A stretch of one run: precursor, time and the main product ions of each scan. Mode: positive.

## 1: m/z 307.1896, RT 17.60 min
50-100%: m/z 289.0963
15-50%: m/z 261.1846	271.1298
0-15%: m/z 135.0513	189.1434	193.2499	204.9610	207.0275	225.1012	229.2857	232.8064	243.1340	245.1366	247.0396	249.0469	260.0011	263.1684	264.8700	275.1312	279.1640	288.1939	290.0885

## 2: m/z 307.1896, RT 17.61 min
50-100%: m/z 290.0549	291.1096
15-50%: m/z 262.0270	289.1537
0-15%: m/z 167.9951	179.0275	207.1239	220.2533	231.1835	234.0967	235.2948	236.1512	241.2421	244.0930	246.2416	249.0484	250.0688	252.0494	261.1090	263.0327	264.1875	265.2351	266.7045	271.0282	272.2399	273.0627	280.2056	281.2933

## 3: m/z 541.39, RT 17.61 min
50-100%: m/z 523.1740
15-50%: m/z 478.0286	505.1658	524.0457
0-15%: m/z 175.0889	233.1681	385.1367	413.1981	413.9288	443.1602	445.9869	449.0038	451.0190	452.8354	463.2413	480.0808	481.1338	483.2680	487.2683	495.2751	496.0563	497.1998	498.8283	499.5014	500.0186	513.3354	522.4645	524.5552

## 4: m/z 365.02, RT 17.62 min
50-100%: m/z 347.0190
15-50%: m/z 124.9721	220.0867	306.9207	322.9739	329.0336	346.1580
0-15%: m/z 106.9905	178.0753	195.0201	202.0656	236.9942	248.2305	249.1648	264.9301	283.1335	285.2185	287.1587	301.1364	305.0161	311.2971	318.1203	319.1394	320.1811	321.2006	328.1242	337.0431	347.9107

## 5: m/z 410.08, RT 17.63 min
50-100%: m/z 364.9795	391.1198	392.1395
15-50%: m/z 346.9575	393.1132
0-15%: m/z 145.1275	247.1446	272.2146	283.2173	293.0055	295.3092	300.3620	322.2866	325.1671	333.2362	336.0052	346.1351	347.9337	349.1088	350.2169	354.0063	361.1698	363.9651	365.9132	367.1750	373.0856	373.9965	375.3140

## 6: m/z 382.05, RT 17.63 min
50-100%: m/z 364.9875
15-50%: m/z 364.0805
0-15%: m/z 248.0103	318.0754	319.2538	335.1862	336.1895	337.2040	338.2095	339.2746	346.2391	347.1696	363.1577

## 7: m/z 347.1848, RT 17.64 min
50-100%: m/z 329.0662
15-50%: m/z 311.2260
0-15%: m/z 220.1791	255.1605	267.2720	269.0709	283.1176	285.1771	287.1043	301.1291	303.2187	315.1348	319.0144	328.3401	330.1647

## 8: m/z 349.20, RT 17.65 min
50-100%: m/z 331.0543
15-50%: m/z 303.1492
0-15%: m/z 189.0951	221.0815	222.0850	249.1626	257.0010	261.2343	271.2183	273.0493	275.2127	285.1792	288.9923	312.7017	313.2254	316.9966	321.1184	332.0593

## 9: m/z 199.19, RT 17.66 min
50-100%: m/z 181.0114
15-50%: m/z 98.0493	157.0132	171.1155
0-15%: m/z 81.0552	83.0332	84.0706	94.9829	96.0749	96.9736	101.0116	107.0106	108.0344	111.0139	121.0202	122.0983	129.0138	137.0792	139.1037	140.0378	142.9828	149.1974	153.1580	154.0898	158.0193	162.9063	182.0254	184.0955

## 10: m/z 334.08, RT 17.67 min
50-100%: m/z 315.1566	316.1772
15-50%: m/z 287.1001	288.1016	289.1594	297.1617	298.1532	317.1434
0-15%: m/z 176.9840	199.0947	203.0906	230.9234	233.1087	240.9888	253.2024	260.2625	270.1191	271.1028	272.1190	273.1835	274.1576	275.1047	278.0804	283.1552	289.9398	304.1698	304.8787	306.1873

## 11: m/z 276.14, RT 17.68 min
50-100%: m/z 258.0826
0-15%: m/z 138.0291	164.0230	167.9925	174.0825	175.9803	191.1876	212.1442	216.1685	217.2044	220.1981	221.8973	229.1833	230.2276	231.1701	233.0385	234.1310	240.2493	244.1723	248.1227	257.2908	258.9968

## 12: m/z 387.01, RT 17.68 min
50-100%: m/z 369.1487
15-50%: m/z 341.1516	368.1242
0-15%: m/z 237.0279	251.1898	256.2144	259.2055	260.2678	269.3059	281.3221	287.1118	295.2282	299.1151	305.3265	307.1948	313.1304	323.0240	325.1736	327.0266	340.3555	342.1799	343.0226	351.2735	355.1238	358.2372	359.0558

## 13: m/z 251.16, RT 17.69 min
50-100%: m/z 233.1321
15-50%: m/z 205.0526
0-15%: m/z 177.0819	187.1368	189.1239	191.1327	193.1460	195.1164	209.0087	215.1346	223.2167

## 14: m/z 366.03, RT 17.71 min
50-100%: m/z 347.1263
15-50%: m/z 124.9949	306.8820	329.0169	348.0406
0-15%: m/z 106.9419	125.9924	195.1127	202.1120	203.0709	220.0381	221.1139	237.0099	238.0355	239.1361	249.2498	302.1487	303.2891	305.1859	307.9450	319.0531	320.0537	321.0464	322.9138	324.0019	330.0478	330.9779	349.1330

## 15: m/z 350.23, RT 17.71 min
50-100%: m/z 332.1979
15-50%: m/z 287.1483	305.0610	314.2285	333.1446
0-15%: m/z 221.9563	229.1669	234.0669	248.2065	259.0910	266.1832	268.1887	269.7084	274.0931	276.1815	278.2292	290.2218	291.0396	297.1628	303.9632	306.1624	307.0935	308.1008	315.0468	320.7814	321.9462	331.3578	334.2123

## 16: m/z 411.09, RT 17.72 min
50-100%: m/z 392.9836
15-50%: m/z 365.0331	367.1155	375.1286	392.1783
0-15%: m/z 251.1409	261.2222	283.0147	293.1956	301.2109	304.9714	311.0725	319.1253	329.3126	347.1917	348.2599	349.3585	351.0945	355.1812	357.2861	365.7465	366.3093	376.0111	379.0076	380.2708	383.1121	393.9817	402.3047

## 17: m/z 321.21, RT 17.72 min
50-100%: m/z 303.0837
15-50%: m/z 275.1800	285.0833
0-15%: m/z 216.9776	229.1580	233.0864	235.1480	239.1727	243.2249	246.9906	257.1650	259.0591	261.0408	263.1335	267.0740	277.0586	279.3068	289.2579	290.1194	293.2322	304.1145	306.0333

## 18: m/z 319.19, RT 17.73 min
50-100%: m/z 301.1088
15-50%: m/z 273.1696
0-15%: m/z 163.0969	187.1597	192.0683	205.1743	219.0564	231.2640	237.2348	241.1895	243.1351	245.0533	246.8600	255.1894	257.2289	259.2774	263.2453	275.2417	283.1150	287.0743	291.1508	302.0924

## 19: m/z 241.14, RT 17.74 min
50-100%: m/z 205.1096	223.0432
15-50%: m/z 120.9487	134.9319	181.0262	195.0351
0-15%: m/z 122.0151	122.9862	163.1133	165.0629	167.1127	169.1378	171.0303	177.0020	183.0260	185.0307	197.1454	199.1537	209.2082	213.1096	224.1182	226.1564

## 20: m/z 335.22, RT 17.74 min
50-100%: m/z 317.0542
0-15%: m/z 191.0764	206.9877	235.1750	243.2313	253.2414	261.2010	271.0935	273.1012	274.9893	277.0653	279.1790	281.1502	289.0857	290.1078	291.1998	293.2552	299.2426	303.0161	305.0850	307.1097	316.3788	318.0436

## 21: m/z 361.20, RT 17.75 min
50-100%: m/z 342.9801
0-15%: m/z 179.1111	215.1477	216.2196	223.1837	233.0002	234.0345	249.1879	253.2905	259.2048	283.0603	287.1702	291.1069	297.2016	299.1882	301.1074	303.1708	315.1369	317.0817	318.9454	325.0713	326.0922	329.2245	333.2097	342.0594	344.2052	361.1946

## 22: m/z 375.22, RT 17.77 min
50-100%: m/z 357.1203
15-50%: m/z 329.0271	356.1981
0-15%: m/z 159.0526	205.2075	229.1346	247.1236	248.1178	279.1740	285.2059	287.1508	297.0847	301.2909	303.2532	311.0936	313.2703	314.2787	315.0862	317.1298	321.2816	327.0886	328.2168	330.2405	331.1966	339.0390	343.1411	347.0645	358.2886

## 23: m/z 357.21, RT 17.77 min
50-100%: m/z 339.1474
0-15%: m/z 166.9942	198.9807	209.0735	211.2461	217.0105	229.1540	231.1646	250.8163	255.2428	265.1331	277.2940	281.0468	286.9918	293.3199	297.1198	301.3738	303.3362	311.1130	312.2545	313.2210	314.8626	316.0964	321.1500	325.0578	329.1378	338.0536	340.1196

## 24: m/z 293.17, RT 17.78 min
50-100%: m/z 275.1037
0-15%: m/z 166.0161	179.1830	219.1432	220.0962	229.0027	230.8893	232.0482	233.2003	237.0720	239.0945	247.0436	249.1122	251.2954	257.0359	261.1404	265.1979	276.0141	278.1209

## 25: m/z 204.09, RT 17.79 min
50-100%: m/z 125.8904	185.9270
15-50%: m/z 167.9162
0-15%: m/z 84.0557	137.9885	144.0571	158.0679	159.1602	161.1050	161.9912	176.0055	187.0224	189.2138

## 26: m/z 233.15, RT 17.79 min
50-100%: m/z 215.0773
15-50%: m/z 120.9299	148.9438	158.9326	173.0175	187.2035	191.0016	205.0238
0-15%: m/z 94.9446	105.0849	137.1210	145.0860	151.1708	161.0671	163.0899	164.8052	170.9470	175.0600	176.9905	188.1524	189.0706	195.0717	201.1566	202.0962	205.8707	216.0043	217.9812

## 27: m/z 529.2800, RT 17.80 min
50-100%: m/z 511.1546
15-50%: m/z 482.9704	485.1291	493.3238
0-15%: m/z 276.2504	279.2346	329.1837	363.0651	383.3477	389.2047	397.3441	401.1446	402.1844	413.2993	432.1993	437.1235	464.6876	465.3624	467.0748	469.1265	475.0018	483.8311	484.4352	486.3237	497.0448	501.3153	510.2640	512.1400

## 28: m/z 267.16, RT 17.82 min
50-100%: m/z 249.0713
0-15%: m/z 94.9300	140.0420	153.1194	165.1439	173.2040	179.1196	181.1090	182.8903	185.1592	189.0873	203.1261	207.0604	209.1143	211.2180	213.0871	221.1207	223.1158	225.0268	231.0245	235.1253	239.1278	250.0033

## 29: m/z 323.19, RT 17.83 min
50-100%: m/z 305.0786
15-50%: m/z 287.1280
0-15%: m/z 176.9099	178.0779	195.0212	209.1245	223.2606	235.0753	239.1006	241.0008	245.0992	249.1362	259.1632	261.0770	263.1229	265.1896	266.9390	268.1341	269.2814	275.2285	277.1334	278.0996	278.9016	295.0584	306.1919

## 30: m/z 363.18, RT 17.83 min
50-100%: m/z 345.1247
0-15%: m/z 217.0612	289.2284	299.1697	303.0680	309.0654	317.0956	318.0367	319.2572	321.0951	327.1656	331.1225	335.0598	344.2826	346.0410

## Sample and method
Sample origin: Ircinia campana
MS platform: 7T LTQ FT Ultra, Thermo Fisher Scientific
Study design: Dissolved organic matter in reef seawater was profiled to test how sponge metabolism changes its composition. Seawater entering (inhalant) and exiting (exhalent) two Caribbean sponge species was compared with off reef seawater.
Sample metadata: method: reverse phase LC, positive ESI, FT-ICR; material: seawater dissolved organic matter extract; setting: near-shore hard bottom reef; treatment: inhalant reef water
Dataset: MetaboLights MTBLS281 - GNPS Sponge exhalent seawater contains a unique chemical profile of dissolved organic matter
